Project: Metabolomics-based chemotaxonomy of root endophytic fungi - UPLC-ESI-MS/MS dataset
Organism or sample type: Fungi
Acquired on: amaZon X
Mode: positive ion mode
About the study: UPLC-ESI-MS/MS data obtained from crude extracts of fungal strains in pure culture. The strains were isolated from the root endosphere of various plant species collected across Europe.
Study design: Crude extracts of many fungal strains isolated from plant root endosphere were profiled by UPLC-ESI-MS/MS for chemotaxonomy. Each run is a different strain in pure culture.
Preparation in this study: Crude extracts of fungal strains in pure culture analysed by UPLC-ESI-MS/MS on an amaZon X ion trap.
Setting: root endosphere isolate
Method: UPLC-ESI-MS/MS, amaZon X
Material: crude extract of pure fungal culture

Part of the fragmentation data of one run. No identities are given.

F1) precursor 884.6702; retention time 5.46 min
Vs (over 50%)	866.4583 867.4485 882.4581
S (20 to 50%)	852.3701
M (5 to 20%)	853.5151 738.3035 722.4144 408.0366 865.3711 591.2753 848.2121 378.9001 410.0551 849.2917 851.4229 854.4205 428.1085 382.1642 882.5717 824.4177 737.4092 803.3822 820.3085 430.1866 868.4551 407.2019 737.5558 867.7107

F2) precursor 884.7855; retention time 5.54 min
Vs (over 50%)	866.4922 867.4595
S (20 to 50%)	865.3604 852.4700 529.1697
M (5 to 20%)	429.0196 848.2360 530.2426 868.3600 809.4141 721.4344 728.0220 853.3776 723.4365 772.0531 810.1609 409.0170 284.9905 755.0594 413.1018 836.5330 443.9905 851.4252 790.0850 406.9010 787.8031 738.7106 383.8031

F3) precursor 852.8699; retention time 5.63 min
Vs (over 50%)	706.3970 707.3852
S (20 to 50%)	398.1674
M (5 to 20%)	708.3814 850.5656 399.1101
W (up to 5%)	497.1720 560.2573 709.4387 380.1213 378.9520 818.2803 834.1023 836.3788 791.3742 597.0845 766.2821 366.2594 499.0845 561.3439 835.2117 480.9738 377.0113 397.1685 382.1283 748.5519 760.1379 531.0266

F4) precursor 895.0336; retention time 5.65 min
Vs (over 50%)	748.4506 749.4470
S (20 to 50%)	750.3756
M (5 to 20%)	875.2745 834.5773 877.3348 878.3969 835.4793 876.4454 513.0883 857.2843 876.1364 438.0630 672.3699
W (up to 5%)	380.1774 398.1650 442.0065 512.0846 850.3563 673.5887 378.9677 819.4482 893.5334 440.8656 497.0855 586.2964 837.4188 422.0189

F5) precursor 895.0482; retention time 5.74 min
Vs (over 50%)	875.3161 748.4045 749.4208
S (20 to 50%)	877.4355 876.3807 878.3787 706.4061 857.2882 750.3635
M (5 to 20%)	858.3273 835.4302 376.8849 440.1015 540.0140 539.0447 499.1003 801.2712 528.9408 832.3257 859.4517 863.4099 592.1779 813.4086 707.4089 876.6035 860.0552 821.2816 551.1240

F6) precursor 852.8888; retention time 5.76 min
Vs (over 50%)	706.3896 707.4146
S (20 to 50%)	398.1878 497.1800 708.3744
M (5 to 20%)	835.2660 399.1526 376.9197 834.2550 836.3062 495.1237 850.5198 499.2318 708.5472 380.1818 818.2635 498.1653 379.0265 796.2791
W (up to 5%)	834.5554 833.3240 795.2283 511.1269 778.1365 794.2277 496.0642 817.3253 808.1481

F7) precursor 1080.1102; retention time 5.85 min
Vs (over 50%)	604.2043 1061.3372 1015.4850 620.1275 852.5284 575.0959 1038.6472 881.3043 698.2592 1060.1215 459.9616 577.0447 660.6156
S (20 to 50%)	1002.5070 738.1215 810.3459 1017.4460 1062.5863 943.3977 1042.4924 514.9547 587.0219 537.0532 1013.7853 1029.7424 812.2409 752.1467 584.0403

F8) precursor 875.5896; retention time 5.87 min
Vs (over 50%)	857.2906 856.2792 858.3535
S (20 to 50%)	839.3227 838.2955
M (5 to 20%)	798.2625 822.3251 788.1697 798.8712 415.8763 859.2317 497.0598 821.2446 830.2382 800.2303 857.9528 512.0001 816.2299 501.1632 780.3819 498.9392 782.0788 429.4285 517.0472 811.2718 732.4269 841.3932 658.0306

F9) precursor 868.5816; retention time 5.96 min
Vs (over 50%)	406.9506 851.3205 850.2075
S (20 to 50%)	774.1862 792.2297 866.4293 833.1613 722.3992 756.2491 849.3256 512.0453 707.4055 852.4042 850.4641 832.4328 810.1631
M (5 to 20%)	398.1514 794.2764 407.9914 814.3100 775.2744 834.4785 415.1432 706.3849 483.0842 768.2518 502.1333 793.2253

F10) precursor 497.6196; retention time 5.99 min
Vs (over 50%)	479.0784
S (20 to 50%)	481.1379 439.0052 427.0308 480.1014 408.9594
M (5 to 20%)	436.0844 467.0356 463.1116 441.0230 478.1800 455.2664 469.1336 372.8658 410.9160 461.1155 454.1154 450.8347 469.2734 322.9771 266.9589 338.8653 179.9591 399.0226 302.8638
W (up to 5%)	269.9900 411.8018 356.8338

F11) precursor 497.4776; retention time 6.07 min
Vs (over 50%)	479.1340 481.0719
S (20 to 50%)	480.1086
M (5 to 20%)	437.0387 478.1416 477.9653 422.9597 427.0517 467.0252 410.9117 230.0782 482.2408 299.9594 308.9426 274.9590 454.0570 371.0533 469.0926 241.9905 371.3713 218.8654 435.0216 441.0215 334.0844 272.9902 451.9904 469.2415
W (up to 5%)	439.8968

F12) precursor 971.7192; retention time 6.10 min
Vs (over 50%)	497.1215
S (20 to 50%)	513.1279 495.1230 498.0995 479.1053 481.1086
M (5 to 20%)	511.1074 496.1299 952.5004 514.1486 512.0680 499.0702 515.1196 954.3841 500.1220 480.1092 483.1233 494.0932
W (up to 5%)	934.4244 953.2186 482.0536 493.1225 951.5492 396.9951 951.2820 894.4075 924.4561 952.0084

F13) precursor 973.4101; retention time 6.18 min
Vs (over 50%)	497.1135 499.1927
S (20 to 50%)	495.0970 954.3748 498.2025 513.0428 481.1136 514.0729 496.1226 953.4577 956.4904 483.0739 511.0462 515.0432 512.0554
M (5 to 20%)	955.4531 517.1115 482.1991 478.9235 480.0270 479.1493 501.0418 937.5047 500.1169 910.4854 954.9057 941.5222 936.1872

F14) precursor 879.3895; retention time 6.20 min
Vs (over 50%)	861.3426 859.3693 404.9214
S (20 to 50%)	862.3794 821.3931 860.3915 408.1407 833.3075 405.9234 843.1603 544.6157 474.0093 863.3101 826.1467 470.9113 842.7103 812.3969 398.2200 823.5848
M (5 to 20%)	732.3536 804.3709 721.2437 438.9386 764.8050 740.2095 468.9454 853.3842 741.1181

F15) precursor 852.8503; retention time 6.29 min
Vs (over 50%)	706.3939 707.3884
S (20 to 50%)	708.3707 398.1021
M (5 to 20%)	399.1284 834.1932 833.3658 499.0945 835.0881 376.8690 834.4761 789.0051 380.1543 816.3350 836.0875 391.0133 835.3918 768.8370 837.3364
W (up to 5%)	493.9281 363.0565 830.8969 817.0400 696.3030 379.1797 445.1178 762.5081 751.1476

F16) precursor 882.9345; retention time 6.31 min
Vs (over 50%)	428.1371 736.3572
S (20 to 50%)	429.1329 866.2278 410.1014 864.2901 848.2889
M (5 to 20%)	737.3589 865.3280 590.3061 863.6159 863.2721 392.0929 830.1629 406.9379 284.0145 845.3357 529.9910 808.1309 826.2413 398.2169
W (up to 5%)	772.2355 790.2498 738.3114 865.8994 400.1753 847.2256 380.1141

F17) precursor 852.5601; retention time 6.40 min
Vs (over 50%)	706.3963 707.3840
S (20 to 50%)	362.8973 398.1535 835.3291
M (5 to 20%)	708.3745 512.1324 499.0848 833.3474 497.1473 817.2262 513.1431 850.5302 748.9485 775.1927 735.3541 834.1451 511.1277 390.9880 834.3997 832.3995 481.0684 815.9776 815.3273 363.9373 804.1636 399.1782 790.1930

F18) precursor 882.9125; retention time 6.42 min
Vs (over 50%)	866.2504 865.2401 864.3640 428.0959
S (20 to 50%)	362.8613 847.2578 848.1714 865.6000 863.4003 541.1893 737.4522 410.1164 422.0383 543.1245 429.1466
M (5 to 20%)	788.5876 423.0307 391.1475 845.2994 782.9088 738.3092 790.2228 542.2754 862.3899 736.3639 848.3354 648.0225 846.5816

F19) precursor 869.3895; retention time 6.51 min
Vs (over 50%)	850.3206 834.2774 851.3894 852.2190 415.0600
S (20 to 50%)	515.0968 850.5377 810.1973 776.2154 849.3109 777.1750 513.1431 794.2169 362.8896 722.2933 723.3943 397.1732 819.2409 527.2654 802.4632
M (5 to 20%)	813.2740 509.8865 816.3408 760.3972 832.1776 792.3436 464.0395 835.2482

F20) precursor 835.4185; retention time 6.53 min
Vs (over 50%)	495.0937 481.1363
S (20 to 50%)	362.9413 496.0398
M (5 to 20%)	482.0479 480.1005 598.0419 816.3570 363.9622
W (up to 5%)	754.2413 803.3809 777.1159 356.9596 700.0536 719.0533 750.7726 817.5068 800.3813 815.5887 361.6915 388.0531 485.1202 391.0012 749.0842 491.7717 799.4581 833.5844 483.0201

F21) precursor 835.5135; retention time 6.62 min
Vs (over 50%)	481.0868 376.9083
S (20 to 50%)	482.0970 377.9827
M (5 to 20%)	817.2910 479.0361 818.3333 778.1387 419.9498 816.2842 406.1479 495.1154 480.0383 818.0960 608.2692 683.9603 800.4615 391.0174 778.2877 497.1093
W (up to 5%)	496.1700 798.4311 362.9151 359.0218 785.1473 805.0841 722.3031 397.1197

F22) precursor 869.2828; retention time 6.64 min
Vs (over 50%)	850.3394 376.9704 851.3098 849.3541
S (20 to 50%)	513.0847 822.3622 852.1297 514.0239 413.1596 850.7703
M (5 to 20%)	377.9339 390.8781 499.0941 852.3079 834.3259 395.0722 832.3434 516.1293 530.0635 792.2197 515.0197 824.3817 849.5843 838.1956 812.8675 819.4049 839.3245 707.2313

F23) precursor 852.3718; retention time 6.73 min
Vs (over 50%)	706.3959 496.1122 707.3862
S (20 to 50%)	497.1313 495.0811 376.9248 499.0902 398.1041
M (5 to 20%)	832.2175 708.3484 835.3568 834.2853 833.3380 792.1622 399.1226 531.1528 815.4229 850.4691 560.4452 484.0123 390.9571
W (up to 5%)	833.0869 432.9281 781.7101 378.8344 575.4320 797.3483 620.5843

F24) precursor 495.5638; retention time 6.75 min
Vs (over 50%)	386.9901
S (20 to 50%)	437.0262
M (5 to 20%)	388.0026 388.9282 258.9995 447.9904 441.0533
W (up to 5%)	256.0218 241.1779 407.3029 410.8975 466.0851 259.9589 479.0944 368.0220 425.0216 467.9593 422.0215 328.8627 382.8964 453.1465 384.9268

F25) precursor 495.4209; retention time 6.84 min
Vs (over 50%)	387.0447
S (20 to 50%)	463.0218 479.1252
M (5 to 20%)	438.9899 435.0528 476.9277 387.9962 469.1181 388.8973 465.1178 467.2091 435.8921 436.7397
W (up to 5%)	421.9857 339.0170 415.0805 477.2231 464.9171

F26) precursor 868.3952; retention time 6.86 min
Vs (over 50%)	376.9046 850.3135 851.4257 499.1547
S (20 to 50%)	805.3517 849.9615 497.1447 721.2899 515.2064 717.3672 513.0836 723.3981 527.2308 762.0648 849.0199 850.5073 797.3302 832.1508 379.1000 722.3572 346.8458 849.6002 639.0924 322.9534 849.3226 791.7424 426.0607 707.3013

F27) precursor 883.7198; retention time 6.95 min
Vs (over 50%)	864.4911 865.4254
S (20 to 50%)	429.1159 591.2741
M (5 to 20%)	866.4455 430.1193 411.1205 737.2891
W (up to 5%)	557.2882 592.2825 867.4092 412.0523 382.0916 407.0649 719.4119 866.1016 863.4474 312.9988 864.9962 683.6088 269.1326 849.3304 720.2294 381.0672 471.0828 738.3052 292.8438 393.1823

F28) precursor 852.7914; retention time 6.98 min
Vs (over 50%)	706.3472 707.4054
S (20 to 50%)	398.0966 833.4753
M (5 to 20%)	376.9033 817.1819 835.3526 399.1229 360.8941 483.1362 708.4507 834.2194 775.1910 837.4226 836.3358 515.1209 593.0535 681.2178 834.4161 641.2094 751.1162 388.9525 498.1296 537.9924 513.1752 836.1164 530.9906 729.1780

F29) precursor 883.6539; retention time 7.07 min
Vs (over 50%)	429.1176 864.4852 865.4604
S (20 to 50%)	591.2112 866.3690
M (5 to 20%)	430.1082 411.0882 737.2749 592.1948 393.0490 412.1118 719.3755
W (up to 5%)	847.7117 355.0791 448.4745 676.2260 427.0813 847.2335 650.3377 818.4190 425.1211 836.4222 866.8694 439.0796 541.1965 838.9294 512.1157 852.2544

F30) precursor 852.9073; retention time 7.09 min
Vs (over 50%)	706.3499 707.4322
S (20 to 50%)	708.4246 835.3860 834.2267 796.3701 398.1296 495.1410
M (5 to 20%)	836.2984 818.2303 817.2676 822.2805 745.1796 675.1725 399.0821 820.3196 833.1854 483.1451 379.0125 663.3968 747.1158 778.2125 376.8986 709.3014 791.2130 794.1666 706.5868 511.0464

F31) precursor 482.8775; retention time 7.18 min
Vs (over 50%)	465.1635 466.1034
S (20 to 50%)	425.0215 340.8849 385.0217 407.0311 463.2126 422.9789
M (5 to 20%)	285.9595 370.9905 399.9283 434.9280 437.0224 414.1469 447.2014 307.0843 350.9593 295.9277 356.9604 426.0215 448.1469 423.0822
W (up to 5%)	407.8961 343.1139 437.4615

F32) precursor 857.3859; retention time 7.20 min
Vs (over 50%)	838.2225
S (20 to 50%)	840.2568 839.1447 509.8253 792.1533 509.0503 383.1335 525.1431 812.4433 779.8984 497.1564 433.9125 821.2932 839.3553
M (5 to 20%)	803.3585 855.4691 431.9465 478.0843 483.0445 795.5061 364.1614 479.1136 820.1357 527.0973 479.9763 587.8149 841.0285 512.0833

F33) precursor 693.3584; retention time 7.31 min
Vs (over 50%)	665.3560 647.2507 675.3069
S (20 to 50%)	666.3657 674.2245 648.3400 666.1558 267.0489 395.4601 594.0654 593.2284 509.0657 516.0222 562.3188 552.1550 580.3135
M (5 to 20%)	631.2405 629.9913 358.0553 673.2413 537.2413 658.3673 587.1776 667.2452 548.1938 675.9558 608.3801 563.3342

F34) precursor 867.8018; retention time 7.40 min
Vs (over 50%)	849.4524 850.4652
S (20 to 50%)	413.1233 395.0845
M (5 to 20%)	377.0528 851.4660 378.0344 721.3655 848.2444 398.1279 412.0720 830.2925 612.1469 478.0971 414.0324 250.9754 820.9918
W (up to 5%)	759.4340 743.9252 452.8802 575.2142 804.4628 436.9640 777.9913 722.4009 756.2607 759.0920 362.9692

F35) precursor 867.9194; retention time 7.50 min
Vs (over 50%)	849.5373 850.4152 497.1350 830.3289
S (20 to 50%)	481.2239 772.1479 848.4066 808.3865 394.1409 621.9285 498.0910 835.3429 629.9905 496.1216 832.2990 724.3969 699.2728 805.4287 802.0532 723.0538 414.0842 509.7092 736.8658 454.9286 515.9282 682.4595 360.9812 413.0069

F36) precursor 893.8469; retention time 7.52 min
Vs (over 50%)	875.4565 876.4260
M (5 to 20%)	877.4399
W (up to 5%)	412.0876 720.3688 421.1124 479.0588 721.4612 412.2582 394.1012 413.0732 849.6362 436.9342 831.5923 876.8783 574.2194 878.5063 855.3524 832.3655 403.0548 848.3539 862.3990 747.3264

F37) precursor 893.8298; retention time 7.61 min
Vs (over 50%)	875.4750 436.9716
S (20 to 50%)	876.4883
M (5 to 20%)	874.0783 487.1015 857.0535 450.1523 855.5223 878.4026 841.9910 874.8790 829.3989 708.6471 422.1155 860.7115 446.1156 479.2457 438.0215 751.2141 478.9534 419.1155 863.2098 428.7723 858.2793 352.9281 411.9901 774.4370 464.1096

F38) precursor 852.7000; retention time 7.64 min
Vs (over 50%)	436.9608
S (20 to 50%)	706.4596 707.3759 437.9878 835.4136
M (5 to 20%)	398.0930 834.2900 726.2719 570.2718 808.1166 399.1737 833.2366 836.4911 713.2970 637.0876
W (up to 5%)	507.4302 359.0553 833.4341 497.0336 373.1158 768.2518 457.9891 597.2405 367.7886 515.8688 796.9971 818.3275 709.3613

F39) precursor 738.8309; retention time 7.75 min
Vs (over 50%)	702.2452 689.2656 547.9614 399.0162 721.1995 720.1873 720.0154 719.1961
S (20 to 50%)	701.1379 690.2092 670.2413 687.4283 650.0366 654.1049 440.7098 380.0844 637.0529 611.2123 693.0724 604.2137 636.1780 437.1782 595.8656 646.9603 692.1467 333.9405 566.0090 471.9285

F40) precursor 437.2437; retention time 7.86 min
Vs (over 50%)	302.8972
S (20 to 50%)	303.8971
M (5 to 20%)	183.9283 406.8425 419.9595 298.1774 377.0537 418.8950
W (up to 5%)	169.0482 273.9871

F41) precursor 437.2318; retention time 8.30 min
Vs (over 50%)	302.9802
M (5 to 20%)	259.2090 418.9265 304.0219 207.8345 199.9579 349.0844
W (up to 5%)	307.0516

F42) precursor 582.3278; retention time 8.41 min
Vs (over 50%)	202.0800 381.1211
S (20 to 50%)	203.1298
M (5 to 20%)	313.0341 393.0843 565.2738 382.2586 269.0534
W (up to 5%)	566.3092 380.8293 540.0526 171.0824 429.1151 544.3971 452.1768 567.0826 453.1781 564.2181

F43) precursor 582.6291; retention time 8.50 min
Vs (over 50%)	202.0688 540.2722 565.1469 451.1780 462.7406
S (20 to 50%)	203.0218 355.0528 172.1463 382.2267
M (5 to 20%)	268.0820 536.2703 381.0759 306.1137
W (up to 5%)	388.1663 284.7921

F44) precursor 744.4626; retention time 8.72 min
Vs (over 50%)	715.3015 701.2164 726.3192 727.4552 707.3399 671.0538 514.1156 320.0220 600.1781 683.2406 706.6101 725.3864 699.2896 610.1473 480.9919
S (20 to 50%)	490.2093 552.0225 358.0220 625.5535 655.2717 281.1782 719.4924 728.1771 666.3028 361.8655 699.5641 572.2609 402.8970

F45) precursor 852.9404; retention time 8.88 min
Vs (over 50%)	706.4248 707.3506
S (20 to 50%)	398.1509
M (5 to 20%)	835.3652 834.2701 708.5124 399.1991 822.6555 337.0222 833.4812 719.3613 708.2631 656.0541 809.3655 314.0532 707.6217 582.1158 400.0393 807.4863 555.2308 487.3035 732.4594 834.5083 641.9280 388.9905 581.1603 679.3607 791.4681

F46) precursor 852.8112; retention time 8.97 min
Vs (over 50%)	707.3956 398.2530 793.4712
S (20 to 50%)	706.3832 835.3414 834.3992 539.1666 759.5217 789.1505 617.3508 561.7930
M (5 to 20%)	542.1484 815.1271 749.2405 635.8035 734.3655 555.1234 403.2092 703.3047 584.8032 603.8423 397.2093 571.2424 835.5390 833.3750 631.2407 447.9823 620.3723

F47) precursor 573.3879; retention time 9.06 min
Vs (over 50%)	395.1023
M (5 to 20%)	395.8666 377.1341 555.2495 378.0595 160.9393 554.7173 311.1094 542.1781 358.1471 161.8866 554.3336 396.1896 193.0843 392.9596 497.1159 511.0840 569.3050 428.1155
W (up to 5%)	409.0842 512.3342 556.2806 289.0215 269.1780 250.8967 379.2089 516.3970 298.9904

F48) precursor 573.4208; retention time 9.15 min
Vs (over 50%)	395.1184
S (20 to 50%)	556.2534 392.6996 263.9591 241.8056 268.0535 428.0850
M (5 to 20%)	249.0218 377.0847 259.0447 204.8967 161.0534 485.1766 557.2081
W (up to 5%)	279.9863 554.8926 555.2123 377.9854

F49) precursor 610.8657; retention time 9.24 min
Vs (over 50%)	202.0527
S (20 to 50%)	409.1688
M (5 to 20%)	410.0903 410.3040 202.9900 437.0219 411.0894
W (up to 5%)	594.1503 250.9178 404.2413 339.7720 319.3968 530.1570 395.0557 475.9597 419.1778 408.6656 548.1156 591.3131 269.0427 593.3062 463.1155 575.1475 393.4618 289.0531 445.1470 455.1472 376.8027

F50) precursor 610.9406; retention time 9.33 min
Vs (over 50%)	202.0804
S (20 to 50%)	429.1782 592.0219 394.9932 406.9597 196.9279 410.1057 324.1779 321.0530 202.8994
M (5 to 20%)	297.0219 276.8657 493.0847 568.0250 547.2717 593.2312 591.5145 509.8976 283.0531 426.0529 409.0594 592.4633 330.9903 552.2404 266.8967 203.1284 316.0530 364.9304

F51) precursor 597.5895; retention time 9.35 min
Vs (over 50%)	168.9925
M (5 to 20%)	343.8990 480.1781 291.1526 248.9281 382.2721 409.0842 581.1462 567.3297 283.8968 465.9279 245.0532 526.2724 370.0532 365.0844 493.1463 461.9682 200.9585 441.0215 361.9277 242.0515
W (up to 5%)	424.8335 392.7703 252.9896 578.2070 499.1104 299.9560 284.8294
